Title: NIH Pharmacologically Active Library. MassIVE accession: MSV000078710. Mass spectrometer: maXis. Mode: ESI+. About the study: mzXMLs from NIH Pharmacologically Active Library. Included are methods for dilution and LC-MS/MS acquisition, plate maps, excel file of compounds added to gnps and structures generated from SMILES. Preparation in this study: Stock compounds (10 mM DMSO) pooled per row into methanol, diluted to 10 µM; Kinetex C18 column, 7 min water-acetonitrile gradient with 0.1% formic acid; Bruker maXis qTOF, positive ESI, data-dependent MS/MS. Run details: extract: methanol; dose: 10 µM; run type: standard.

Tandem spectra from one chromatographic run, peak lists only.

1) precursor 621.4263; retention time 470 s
strong (>30%): 621.418
medium (5-30%): 563.406 133.091 311.290 425.792 582.432 618.427 618.464 216.762 157.082 182.898 147.074 284.821 619.389

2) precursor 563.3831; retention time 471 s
strong (>30%): 563.375
medium (5-30%): 561.401 352.980 144.006 181.057 369.185 316.153 560.403 127.080 560.528 129.991 290.966 288.124 497.285

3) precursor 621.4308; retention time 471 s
strong (>30%): 619.408 619.397 350.196 311.286 618.328 618.476 569.868 411.160 619.443 355.156 184.125 350.259 534.101 619.509

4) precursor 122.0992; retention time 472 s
strong (>30%): 106.064
medium (5-30%): 46.034 92.047 107.075 120.085 103.903 109.076 105.057 106.114

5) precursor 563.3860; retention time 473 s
strong (>30%): 563.381 561.386
medium (5-30%): 151.145 402.242 140.010 286.947 122.100 262.918 203.183 526.028 525.480 173.086 451.200 182.167

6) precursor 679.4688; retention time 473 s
strong (>30%): 679.459 383.148 495.265 551.318
medium (5-30%): 676.474 384.133 642.401 621.384 677.456 565.057 289.146 439.200 447.513 663.451

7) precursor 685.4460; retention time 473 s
strong (>30%): 129.987 683.399 389.236 454.775 185.109 349.820 230.118 414.043 650.086 125.038 660.065 679.083 683.785 402.010

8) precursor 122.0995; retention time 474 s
strong (>30%): 106.064 107.072
medium (5-30%): 84.039

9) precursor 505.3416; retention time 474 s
strong (>30%): 503.359 503.427 125.060 503.277 469.338 253.161 119.086 185.887 458.049 166.090 252.876 367.214 59.905 346.352

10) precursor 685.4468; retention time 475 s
strong (>30%): 683.431 683.801 683.608 657.199 609.509 431.268 401.982 122.063 669.199 158.961 178.115 683.369 410.027 184.982

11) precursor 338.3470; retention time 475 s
strong (>30%): 256.263 257.265 149.135
medium (5-30%): 100.070 93.098 116.106 95.081 121.097 336.307 56.938 107.086 111.081 258.266 97.082

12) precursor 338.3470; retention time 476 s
strong (>30%): 256.264
medium (5-30%): 135.117 149.136 159.119 268.116 121.108 239.130 98.099 111.119 145.080 172.118 97.074 209.161 214.220

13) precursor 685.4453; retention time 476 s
strong (>30%): 184.890 356.932 639.236 496.271 473.257 226.962 683.437 628.164 655.435 178.937 255.236 658.409 175.949 385.155

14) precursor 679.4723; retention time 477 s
strong (>30%): 677.443 440.213 551.337 122.096 367.218 126.042 677.493 570.044 635.418 344.074 387.910 439.193 541.343 233.178

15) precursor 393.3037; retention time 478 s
strong (>30%): 149.023
medium (5-30%): 150.027 297.236 184.882 290.104 200.105 363.160 324.026 121.026 123.037 167.051 285.035 124.014 188.122

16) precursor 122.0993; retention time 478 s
strong (>30%): 107.074 106.065
medium (5-30%): 122.100 112.848

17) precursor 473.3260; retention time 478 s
strong (>30%): 249.069 305.131 362.193 361.190
medium (5-30%): 417.260 250.068 132.983 473.332 173.035 70.023 417.309 345.238 226.938 300.946

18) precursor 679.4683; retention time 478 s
strong (>30%): 679.459 677.437 607.382
medium (5-30%): 495.274 551.326 383.174 641.039 526.695 147.867 413.272 511.176 254.883 525.380 551.270

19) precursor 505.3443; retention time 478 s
strong (>30%): 488.700 159.117 226.956 108.081 503.840 420.066 149.029 147.082 503.427 314.792 137.107 161.131 174.881 149.133

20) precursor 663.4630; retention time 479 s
strong (>30%): 661.448 495.263 663.461 383.137 439.204 99.111 648.767 551.323 645.932 185.153 194.101 536.289 192.178 496.299

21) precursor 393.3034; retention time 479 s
strong (>30%): 149.023
medium (5-30%): 150.027 121.031 158.964 118.148 203.041 148.910 330.149
weak (<5%): 294.224 151.036 311.218 167.036 273.235 245.116

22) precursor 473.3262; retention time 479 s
strong (>30%): 249.065 361.190 305.133 362.193 173.041 250.073
medium (5-30%): 306.131 471.334 418.252 122.096 417.267 127.036 171.185 222.279

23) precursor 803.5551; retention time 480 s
strong (>30%): 413.264 414.268
medium (5-30%): 301.141 226.953 174.082 313.702 391.722 336.194 402.246 607.364 574.783 800.219 506.350 230.088

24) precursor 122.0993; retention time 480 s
strong (>30%): 107.075 122.098 106.066
medium (5-30%): 108.072

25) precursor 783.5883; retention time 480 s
strong (>30%): 393.302 122.092 413.265 175.127 184.890 498.925 359.947 387.236 226.974
medium (5-30%): 222.158 413.889 584.876 607.387 651.000

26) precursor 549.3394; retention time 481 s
strong (>30%): 190.122 274.217 290.209 161.097 191.122
medium (5-30%): 233.190 275.219 200.069 234.194 145.061 148.077 260.201 176.107 178.089

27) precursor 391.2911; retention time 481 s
strong (>30%): 149.023
medium (5-30%): 224.143 102.982 151.037 154.123 181.091 186.088 254.156 139.139 121.099 237.164 193.200 389.235 389.267

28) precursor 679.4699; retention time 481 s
strong (>30%): 677.466 607.393 495.274 677.427 414.861 62.059 108.078 117.088 551.316 676.772 632.325 314.312 210.040 133.098

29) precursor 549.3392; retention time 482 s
strong (>30%): 190.124 274.216 290.210
medium (5-30%): 275.221 191.127 233.190 204.139 161.097 148.075 178.092 291.215 246.176 145.066 133.050

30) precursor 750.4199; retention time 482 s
strong (>30%): 709.380 711.380 710.387 693.353
medium (5-30%): 712.378 694.329 695.352 387.206 696.357 713.389 656.295 252.072 655.300 708.284

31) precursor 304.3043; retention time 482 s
strong (>30%): 212.243 213.242
medium (5-30%): 91.056 184.101 134.101 276.140 107.079 158.099 259.136 147.103 210.132 265.165 244.097 261.091

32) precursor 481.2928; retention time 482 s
strong (>30%): 288.242 184.917 305.194 248.166 478.788 114.088 281.043 129.993 447.264 199.124 216.062 237.952 443.773 346.237

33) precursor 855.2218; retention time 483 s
strong (>30%): 546.331 132.098 174.131 307.807 570.809 429.302 115.083 533.862 710.807 239.098 853.590 116.086 207.019 271.198

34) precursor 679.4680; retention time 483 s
strong (>30%): 677.426 552.328 677.489 562.423 147.120 118.971 677.735 439.195 184.891 311.811 496.270 144.070 161.116 677.781

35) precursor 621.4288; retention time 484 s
strong (>30%): 619.424 464.761 481.280 619.377 448.329 197.971 117.092 329.949 466.281 203.064 164.103 487.419 532.345 164.149

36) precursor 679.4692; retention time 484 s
strong (>30%): 677.426 677.465 551.324 520.346 593.032 589.379 435.261 439.219 203.109 667.684 677.719 386.238 567.201 676.436

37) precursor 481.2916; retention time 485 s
strong (>30%): 333.179 255.160 281.144 111.116 442.747 479.293 357.011 391.245 191.167 300.370 438.377 162.123 214.246 242.025

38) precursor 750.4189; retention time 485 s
strong (>30%): 709.377 711.380 710.380
medium (5-30%): 693.351 695.352 712.376 694.338 653.315 227.208 351.068 178.078 679.459 209.138 362.929

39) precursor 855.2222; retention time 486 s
strong (>30%): 356.071 855.212 853.599 301.074 156.141 385.202 785.101 418.017 851.065 244.823 510.429 577.367 345.164 769.895

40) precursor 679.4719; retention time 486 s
strong (>30%): 677.452 439.203 574.868 608.371 268.042 548.377 285.953 430.264 277.949 277.044 383.133 677.865 249.252 554.377

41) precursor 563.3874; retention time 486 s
strong (>30%): 561.394 561.881 481.279 495.020 416.996 309.185 548.443
medium (5-30%): 184.890 310.309 523.379 560.358 275.182 404.696 133.098

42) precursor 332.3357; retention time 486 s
strong (>30%): 240.264 173.104 178.104 308.069 330.177
medium (5-30%): 286.145 316.294 91.053 174.955 274.150 241.267 332.334 184.887 185.118

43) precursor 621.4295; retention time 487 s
strong (>30%): 577.428 176.913 283.263 618.455 455.193 184.892 619.405 619.841 242.902 417.224 590.360 204.089 450.367 619.682

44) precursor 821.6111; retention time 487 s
strong (>30%): 821.599
medium (5-30%): 158.091 184.885 173.119 573.709 818.780 108.087 115.078 553.286 149.046 124.085 767.323 819.590 217.070

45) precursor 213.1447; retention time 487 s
strong (>30%): 183.093 171.105 184.105 156.082 196.117 51.904 161.109 145.087 170.090 197.073 185.109 66.069 137.984 159.086

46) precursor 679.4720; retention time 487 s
strong (>30%): 495.255 607.396 677.444 383.134 148.133 552.326 207.145 676.433 151.147 251.141 319.904 324.309 622.569 226.951

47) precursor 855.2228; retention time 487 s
strong (>30%): 853.572 853.647 265.963 465.783 239.092 533.839 245.901 414.059 603.460 189.051 356.078 296.865 387.216 440.317

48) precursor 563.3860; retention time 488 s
strong (>30%): 561.381 161.015 484.502 517.304 475.294 357.146 559.802 560.391 114.893 226.955 129.991 295.126 484.252 184.893

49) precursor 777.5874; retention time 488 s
strong (>30%): 694.008 454.953 670.429 584.422 371.229 686.781 482.288 380.738 390.250 430.082 455.692 531.336 554.353 107.963

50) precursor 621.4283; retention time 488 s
strong (>30%): 619.392 311.303 619.434 143.054 596.897 129.982 337.099 265.856 311.344 358.366 577.338 579.348 607.118 285.297

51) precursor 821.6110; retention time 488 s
strong (>30%): 819.857 818.569 522.009 442.119 129.989 769.503 631.395 563.321 678.461 259.813 240.162 437.290 477.313 610.039

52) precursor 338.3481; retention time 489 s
strong (>30%): 107.085 97.104 139.114 135.119 97.065 108.094 125.097 93.071 121.102 114.091 137.134 111.116 109.104 167.141

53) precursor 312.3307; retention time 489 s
strong (>30%): 312.327
medium (5-30%): 154.130 200.201 149.123 186.181 172.097 185.124 244.179 134.096 242.246 157.085 130.125 199.107 210.130

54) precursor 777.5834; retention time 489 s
strong (>30%): 730.082 775.273 434.328 763.502 437.274 262.895 145.964 676.596 133.006 752.489 175.126 255.150 465.294 607.383

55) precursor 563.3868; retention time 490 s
strong (>30%): 561.401 184.893 287.834 228.226 469.312 561.820 158.971 246.186 281.745 560.660 235.124 560.437 209.084 339.354

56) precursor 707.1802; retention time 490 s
strong (>30%): 343.001 152.030 496.310 364.857 224.955 532.879 361.031 691.551 226.947 244.926 561.650 626.405 664.326 265.957

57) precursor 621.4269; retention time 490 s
strong (>30%): 618.435 311.286 284.008 340.359 361.220 115.072 259.149 265.263 619.406 321.301 169.087 619.320 124.047 511.254

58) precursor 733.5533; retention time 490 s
strong (>30%): 710.798 731.255 317.244 576.879 545.365 243.958 454.775 235.060 552.336 611.584 729.921 730.496 294.934 226.947

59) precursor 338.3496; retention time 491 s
strong (>30%): 114.091 107.086 121.103 135.117 100.078 149.132 111.081 93.070 97.102 296.329 109.102 128.106 125.096 97.067

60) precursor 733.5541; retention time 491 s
strong (>30%): 658.403 698.403 165.168 731.631 395.247 680.048 731.836 158.956 650.471 150.095 730.533 649.456 396.395 493.307

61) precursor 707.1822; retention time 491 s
strong (>30%): 705.479 299.064 513.301 342.223 648.381 705.418 129.993 285.008 374.115 101.064 281.044 447.963 496.247 369.318

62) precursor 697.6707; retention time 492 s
strong (>30%): 360.321 361.319 281.045
medium (5-30%): 147.062 646.384 154.061 581.870 695.912 177.186 225.062 266.989 355.069 358.313 239.092

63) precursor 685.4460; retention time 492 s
strong (>30%): 147.060 117.092 341.012 359.027 612.647 360.018 319.218 617.366 223.069 285.018 383.310 355.062 221.087 129.987

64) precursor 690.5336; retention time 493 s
strong (>30%): 687.441 605.402 465.783 107.969 603.406 313.881 282.949 265.204 343.008 653.256 688.399 648.412 253.208 269.987

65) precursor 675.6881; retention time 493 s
strong (>30%): 338.338 339.347 107.087 100.076
medium (5-30%): 321.329 149.136 191.175 247.237 303.301 322.317 223.208 109.104 321.308 121.102

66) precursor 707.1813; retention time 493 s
strong (>30%): 299.061 705.490 301.075 201.120 705.439 282.044 362.004 518.319 619.064 624.309 647.349 168.061 269.079 508.116

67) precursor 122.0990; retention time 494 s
strong (>30%): 107.072 106.066 122.097 108.077
medium (5-30%): 93.131 94.041 107.055

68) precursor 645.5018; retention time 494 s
strong (>30%): 226.950 494.600 643.399 152.067 242.251 156.947 643.444 158.964 362.921 107.084 172.110 213.106 603.465 641.938

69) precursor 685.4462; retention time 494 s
strong (>30%): 147.063 207.028 360.034 683.452 299.056 221.092 355.080 429.089 233.187 391.935 285.016 468.209 239.093 511.279

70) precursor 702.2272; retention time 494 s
strong (>30%): 645.371 355.078 267.000 360.040 646.383 342.014 281.057 688.749 359.033 584.380 270.010 300.067 699.914
medium (5-30%): 285.993

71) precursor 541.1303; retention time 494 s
strong (>30%): 538.348 284.266 153.087 145.102 159.117 369.235 107.969 418.029 446.545 137.144 285.240 397.228 300.056 150.044

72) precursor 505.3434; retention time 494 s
strong (>30%): 505.341 503.433 503.340 44.912 245.231 128.900 302.097 306.109 401.021 299.198 430.310 443.250 447.408
medium (5-30%): 121.069

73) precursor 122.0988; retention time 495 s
strong (>30%): 107.072 106.067 120.082 122.100
medium (5-30%): 108.079 92.051 104.047 106.983

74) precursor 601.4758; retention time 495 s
strong (>30%): 599.497 158.964 304.097 409.785 458.301 598.896 426.335 501.431 565.388 599.530 196.886 98.986 443.870 189.925

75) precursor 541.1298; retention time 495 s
strong (>30%): 539.349 266.045 283.059 137.102 539.427 324.825 392.179 538.358 151.037 204.083 299.061 91.055 133.096 149.089

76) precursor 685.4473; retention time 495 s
strong (>30%): 341.019 285.018 299.061 681.562 239.099 359.024 164.111 683.438 333.230 401.348 185.896 147.061 177.112 683.749

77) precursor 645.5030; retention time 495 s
strong (>30%): 645.495
medium (5-30%): 643.551 403.197 304.968 336.095 311.295 643.454 105.065 642.427 642.930 236.986 184.888 203.180 285.062

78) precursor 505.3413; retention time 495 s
strong (>30%): 505.339 503.330 184.886
medium (5-30%): 121.104 439.774 185.896 271.202 234.182 270.177 357.154 213.138 107.102 416.241 503.359

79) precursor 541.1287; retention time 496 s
strong (>30%): 149.044 302.053 253.183 301.059 359.891 109.101 195.126 372.167 150.051 129.985 164.134 391.734 283.047 137.128

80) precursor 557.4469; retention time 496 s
strong (>30%): 557.443
medium (5-30%): 555.550 169.103 385.805 217.167 554.375 417.131 444.492 184.888 255.237 270.285 363.214 132.995 219.169

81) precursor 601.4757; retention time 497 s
strong (>30%): 599.566 120.077 158.969 314.238 367.203 107.086 133.075 561.387 599.379 273.093 599.410 385.191 130.003 141.060

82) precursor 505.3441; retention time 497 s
strong (>30%): 505.342 503.316
medium (5-30%): 503.433 403.129 261.079 177.091 364.170 107.082 243.154 254.172 161.129 444.328 300.215 244.033

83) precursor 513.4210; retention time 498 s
strong (>30%): 318.788 50.960 178.131 197.801 196.103 222.140 318.813 206.968 144.075 183.112 190.872 236.867 416.396 511.396

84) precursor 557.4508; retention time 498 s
strong (>30%): 555.480 133.089 226.957 281.054 119.089 300.233 260.195 302.223 554.332 117.073 303.747 333.143 554.373 163.144

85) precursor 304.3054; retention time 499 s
strong (>30%): 212.239 213.243 91.057
medium (5-30%): 176.150 109.072 172.114 159.107 174.090 103.893 160.082 275.133 186.116 302.250 92.056

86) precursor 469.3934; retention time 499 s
strong (>30%): 226.935 176.808 233.181 260.096 173.114 453.431 244.783 326.981 414.302 186.089 361.225 384.227 443.925 252.177

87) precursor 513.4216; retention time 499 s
strong (>30%): 158.966 185.890 238.226 129.991 107.088 175.116 336.800 341.800 379.792 510.474 121.097 201.160 511.518 253.044

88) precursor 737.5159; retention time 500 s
strong (>30%): 409.266 734.552 180.131 691.437 734.475 425.362 735.428 733.546 625.449 692.940 735.538 138.130 215.151 713.002

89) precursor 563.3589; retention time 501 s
strong (>30%): 246.186 288.231 304.225 205.144 200.064 289.237 232.163 204.143
medium (5-30%): 176.107 561.391 161.094 192.139 69.962 234.831

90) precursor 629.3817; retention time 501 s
strong (>30%): 627.420 626.903 154.014 184.886 265.185 287.122 123.123 185.893 265.159 626.684 495.273 130.992 304.225 186.944

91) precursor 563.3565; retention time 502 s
strong (>30%): 288.231 563.348 563.364 304.226 204.135
medium (5-30%): 176.101 163.111 561.389 148.073 275.216 205.145 162.092 190.123 306.239
